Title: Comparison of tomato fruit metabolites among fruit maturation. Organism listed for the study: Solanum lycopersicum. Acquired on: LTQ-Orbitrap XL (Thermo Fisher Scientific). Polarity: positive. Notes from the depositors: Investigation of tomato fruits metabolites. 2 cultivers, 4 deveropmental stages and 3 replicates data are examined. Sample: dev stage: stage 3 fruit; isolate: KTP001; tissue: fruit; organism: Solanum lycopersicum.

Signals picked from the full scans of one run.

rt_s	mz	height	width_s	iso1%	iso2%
13	578.138	4.6e4	19	-	-
15	578.120	3.5e4	17	-	-
25	577.962	4.3e4	21	-	-
27	121.122	2.5e5	9	-	-
34	121.122	2.7e5	30	-	-
34	199.181	7.3e4	15	-	-
38	577.940	3.4e4	7	-	-
42	110.012	3.2e5	7	-	-
42	255.939	1.3e5	6	-	-
42	578.289	8.3e4	11	-	-
43	309.974	3.4e5	6	34	-
43	296.943	3.3e5	5	-	-
43	261.031	3.2e5	5	28	21
43	400.939	2.8e5	5	-	-
43	496.909	2.7e5	5	-	-
43	216.951	2.4e5	6	-	-
43	258.998	2.4e5	6	-	-
43	199.257	2.4e5	8	-	-
43	498.906	2.2e5	5	-	-
43	312.920	2.2e5	6	-	-
43	228.968	1.8e5	6	-	-
43	497.909	1.8e5	5	-	-
43	106.004	1.7e5	6	-	-
43	187.082	1.7e5	7	-	-
43	298.940	1.5e5	5	-	-
43	339.967	1.5e5	5	-	-
43	213.024	1.3e5	6	-	-
43	257.977	1.2e5	5	-	-
43	353.947	1.1e5	6	-	-
43	578.086	1.1e5	7	-	-
43	197.041	1.0e5	7	-	-
43	104.526	1.0e5	6	-	-
43	468.914	9.8e4	5	-	-
43	219.985	9.5e4	5	-	-
43	457.033	9.2e4	26	-	-
43	143.997	9.0e4	6	-	-
43	240.953	9.0e4	6	-	-
43	188.077	8.5e4	5	-	-
43	450.903	8.4e4	5	-	-
43	578.309	8.1e4	11	-	-
